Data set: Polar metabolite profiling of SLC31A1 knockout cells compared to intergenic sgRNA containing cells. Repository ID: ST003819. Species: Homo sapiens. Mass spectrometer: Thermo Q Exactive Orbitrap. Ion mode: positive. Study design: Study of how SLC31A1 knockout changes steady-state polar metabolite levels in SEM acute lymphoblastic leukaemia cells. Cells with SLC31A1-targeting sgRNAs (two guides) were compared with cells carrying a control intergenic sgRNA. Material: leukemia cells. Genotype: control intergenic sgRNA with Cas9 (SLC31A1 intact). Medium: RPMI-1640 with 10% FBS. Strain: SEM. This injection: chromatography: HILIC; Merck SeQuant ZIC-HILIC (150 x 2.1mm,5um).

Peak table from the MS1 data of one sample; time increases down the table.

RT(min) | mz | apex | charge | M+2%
12.59 | 259.129 | 1.3e6 | 1 | -
12.61 | 244.045 | 5.2e5 | - | -
12.61 | 375.102 | 2.9e5 | - | -
12.63 | 306.093 | 8.6e5 | 1 | -
12.63 | 328.075 | 4.8e5 | - | -
12.63 | 263.087 | 4.5e5 | - | -
12.65 | 229.118 | 2.2e6 | - | -
12.65 | 208.045 | 7.5e5 | - | -
12.65 | 338.071 | 5.3e5 | - | -
12.65 | 213.094 | 2.4e5 | - | -
12.66 | 343.027 | 7.1e5 | - | -
12.66 | 133.097 | 3.9e5 | - | -
12.72 | 116.071 | 4.7e5 | - | -
12.72 | 230.121 | 2.2e5 | - | -
12.78 | 376.048 | 2.2e5 | - | -
12.80 | 424.101 | 2.5e5 | - | -
12.82 | 341.047 | 4.5e5 | - | -
12.82 | 309.045 | 4.1e5 | - | -
12.84 | 172.116 | 4.7e5 | - | -
12.86 | 331.027 | 3.8e5 | - | -
12.86 | 345.042 | 2.6e5 | - | -
12.88 | 292.066 | 5.4e5 | - | -
12.88 | 988.703 | 2.2e5 | - | -
12.90 | 144.102 | 5.4e5 | - | -
12.96 | 373.037 | 5.3e5 | - | -
12.98 | 227.102 | 1.4e6 | - | -
12.98 | 161.128 | 9.8e5 | 1 | 7
12.98 | 368.082 | 4.3e5 | - | -
13.03 | 523.998 | 1.4e6 | 1 | -
13.03 | 284.060 | 2.3e5 | - | -
13.05 | 339.055 | 3.8e5 | - | -
13.05 | 361.037 | 3.6e5 | - | -
13.07 | 256.045 | 2.8e5 | - | -
13.09 | 213.000 | 5.6e5 | - | -
13.11 | 278.087 | 8.6e5 | 1 | -
13.11 | 219.097 | 3.7e5 | - | -
13.13 | 289.139 | 1.2e6 | - | -
13.13 | 333.042 | 2.8e5 | - | -
13.15 | 257.113 | 5.4e5 | 1 | -
13.23 | 250.038 | 3.8e5 | - | -
13.23 | 287.123 | 2.3e5 | - | -
13.33 | 340.066 | 2.6e5 | - | -
13.43 | 301.016 | 5.3e5 | - | -
13.43 | 279.034 | 3.8e5 | - | -
13.48 | 186.095 | 2.3e5 | - | -
13.52 | 373.160 | 2.7e5 | - | -
13.54 | 216.632 | 2.8e5 | 2 | -
13.58 | 246.181 | 1.6e6 | 1 | -
13.60 | 331.027 | 4.2e5 | - | -
13.68 | 136.062 | 3.4e5 | - | -
13.70 | 176.092 | 1.2e6 | 1 | -
13.72 | 165.088 | 2.3e5 | - | -
13.74 | 130.086 | 9.9e5 | 1 | -
13.76 | 147.113 | 1.3e6 | 1 | -
13.78 | 194.085 | 1.3e6 | 1 | -
13.78 | 90.094 | 3.1e5 | - | -
13.80 | 212.056 | 5.1e5 | 1 | -
13.82 | 194.045 | 7.0e5 | 1 | -
13.82 | 189.087 | 6.8e5 | - | -
13.82 | 247.166 | 3.9e5 | - | -
13.82 | 154.124 | 2.5e5 | - | -
13.82 | 367.134 | 2.3e5 | - | -
13.84 | 304.066 | 2.0e6 | 1 | -
13.84 | 665.127 | 1.6e6 | 1 | 8
13.84 | 555.146 | 1.6e6 | 1 | 6
13.84 | 425.139 | 9.1e5 | 1 | -
13.84 | 276.071 | 7.7e5 | 1 | -
13.84 | 286.055 | 6.3e5 | 1 | -
13.84 | 492.182 | 6.1e5 | 1 | -
13.84 | 250.051 | 5.2e5 | - | -
13.84 | 258.060 | 5.1e5 | 1 | -
13.84 | 441.134 | 2.6e5 | - | -
13.84 | 366.040 | 2.4e5 | - | -
13.86 | 275.123 | 5.2e5 | - | -
13.88 | 203.102 | 2.5e5 | - | -
13.90 | 136.062 | 3.0e5 | - | -
14.09 | 243.097 | 3.4e5 | - | -
14.15 | 172.133 | 1.3e6 | - | -
14.15 | 317.061 | 3.0e5 | - | -
14.21 | 175.110 | 6.1e5 | - | -
14.21 | 305.134 | 5.6e5 | - | -
14.23 | 276.195 | 1.5e6 | 1 | -
14.27 | 183.076 | 3.1e5 | - | -
14.27 | 161.096 | 2.7e5 | - | -
14.29 | 175.056 | 4.3e5 | - | -
14.29 | 175.108 | 3.6e5 | - | -
14.33 | 138.105 | 7.3e5 | - | -
14.33 | 116.071 | 6.6e5 | - | -
14.33 | 386.206 | 5.3e5 | 1 | -
14.33 | 70.065 | 5.3e5 | - | -
14.33 | 185.118 | 4.0e5 | - | -
14.33 | 157.108 | 2.7e5 | - | -
14.35 | 176.116 | 1.7e6 | - | -
14.35 | 102.055 | 9.6e5 | - | -
14.35 | 197.101 | 3.2e5 | - | -
14.35 | 75.075 | 2.4e5 | - | -
14.37 | 130.097 | 1.8e6 | 1 | -
14.37 | 88.076 | 1.5e6 | - | -
14.37 | 175.127 | 8.3e5 | - | -
14.37 | 184.130 | 8.0e5 | - | -
14.37 | 175.179 | 4.3e5 | - | -
14.37 | 175.129 | 3.2e5 | - | -
14.37 | 112.087 | 2.9e5 | - | -
14.39 | 327.008 | 4.3e5 | - | -
14.39 | 155.107 | 3.5e5 | - | -
14.41 | 167.104 | 6.8e5 | - | -
14.41 | 114.074 | 4.2e5 | - | -
14.41 | 185.119 | 4.1e5 | - | -
14.41 | 187.131 | 2.4e5 | - | -
14.74 | 189.135 | 6.7e5 | 1 | -
14.88 | 102.055 | 1.2e6 | - | -
15.08 | 205.082 | 6.7e5 | - | -
15.22 | 72.081 | 2.7e5 | - | -
15.32 | 102.055 | 1.1e6 | - | -
15.47 | 152.047 | 1.3e6 | - | -
15.53 | 257.933 | 1.6e6 | - | -
15.53 | 262.888 | 5.7e5 | - | -
15.59 | 337.899 | 1.2e6 | - | -
15.59 | 342.854 | 3.1e5 | - | -
15.71 | 212.086 | 2.6e5 | - | -
15.83 | 212.084 | 2.5e5 | - | -
15.85 | 152.047 | 1.3e6 | - | -
15.87 | 172.133 | 1.2e6 | - | -
16.15 | 152.047 | 1.3e6 | - | -
16.35 | 172.133 | 1.2e6 | - | -
16.51 | 172.133 | 1.2e6 | - | -
16.65 | 152.047 | 1.3e6 | - | -
16.71 | 117.066 | 3.7e5 | - | -
16.73 | 152.047 | 1.3e6 | - | -
16.81 | 147.076 | 9.7e5 | 1 | -
16.83 | 212.087 | 2.8e5 | - | -
16.91 | 261.121 | 4.6e5 | 1 | -
16.99 | 102.055 | 8.7e5 | - | -
17.01 | 152.047 | 1.3e6 | - | -
17.01 | 162.076 | 1.1e6 | - | -
17.01 | 177.087 | 3.3e5 | 1 | -
17.41 | 88.076 | 1.5e6 | - | -
17.41 | 152.047 | 1.4e6 | - | -
17.41 | 146.165 | 1.3e6 | - | -
17.41 | 172.133 | 1.2e6 | - | -
17.41 | 72.081 | 1.0e6 | - | -
17.41 | 89.107 | 7.2e5 | 1 | -
17.41 | 75.055 | 2.4e5 | - | -
17.49 | 250.051 | 8.0e5 | 1 | -
17.49 | 143.040 | 5.9e5 | - | -
17.57 | 105.066 | 3.4e5 | - | -
17.57 | 193.095 | 3.2e5 | - | -
17.63 | 374.903 | 3.1e5 | 1 | 11
17.65 | 135.076 | 3.8e5 | - | -
17.67 | 144.927 | 4.2e5 | - | -
17.75 | 129.139 | 2.7e5 | - | -
17.87 | 194.115 | 5.6e5 | - | -
17.87 | 128.914 | 4.7e5 | - | -
17.87 | 316.188 | 3.7e5 | - | -
17.91 | 166.975 | 3.8e5 | - | -
17.97 | 274.924 | 6.9e5 | - | -
17.97 | 128.969 | 4.6e5 | - | -
17.98 | 286.928 | 3.3e5 | - | -
17.98 | 104.008 | 3.0e5 | - | -
18.00 | 169.980 | 1.0e6 | - | -
18.00 | 128.945 | 7.3e5 | - | -
18.00 | 128.963 | 6.8e5 | - | -
18.00 | 488.841 | 6.4e5 | - | -
18.00 | 466.856 | 4.0e5 | - | -
18.00 | 907.776 | 3.8e5 | - | -
18.00 | 559.855 | 3.2e5 | - | -
18.00 | 320.904 | 2.9e5 | - | -
18.00 | 140.068 | 2.7e5 | - | -
18.00 | 128.929 | 2.3e5 | - | -
18.00 | 970.745 | 2.3e5 | - | -
18.02 | 519.839 | 9.1e5 | - | -
18.02 | 487.842 | 9.1e5 | - | -
18.02 | 778.827 | 8.2e5 | - | -
18.02 | 561.828 | 7.6e5 | - | -
18.02 | 448.850 | 7.3e5 | - | -
18.02 | 718.801 | 7.2e5 | - | -
18.02 | 572.804 | 6.9e5 | - | -
18.02 | 870.701 | 5.5e5 | - | -
18.02 | 234.927 | 4.9e5 | - | -
18.02 | 128.937 | 4.3e5 | - | -
18.02 | 84.963 | 3.9e5 | - | -
18.02 | 526.831 | 3.8e5 | - | -
18.02 | 739.813 | 3.8e5 | - | -
18.02 | 959.754 | 3.8e5 | - | -
18.02 | 979.764 | 3.5e5 | - | -
18.02 | 908.745 | 3.3e5 | - | -
18.02 | 234.823 | 3.3e5 | - | -
18.02 | 316.920 | 3.1e5 | - | -
18.02 | 761.793 | 2.9e5 | - | -
18.02 | 274.790 | 2.9e5 | - | -
18.02 | 888.738 | 2.8e5 | - | -
18.02 | 939.746 | 2.2e5 | - | -
18.04 | 354.895 | 1.8e6 | - | -
18.04 | 698.764 | 1.6e6 | - | -
18.04 | 782.773 | 1.6e6 | 1 | -
18.04 | 968.774 | 1.6e6 | - | -
18.04 | 499.827 | 1.1e6 | - | -
18.04 | 435.854 | 5.5e5 | - | -
18.04 | 954.682 | 4.8e5 | - | -
18.04 | 848.718 | 4.5e5 | - | -
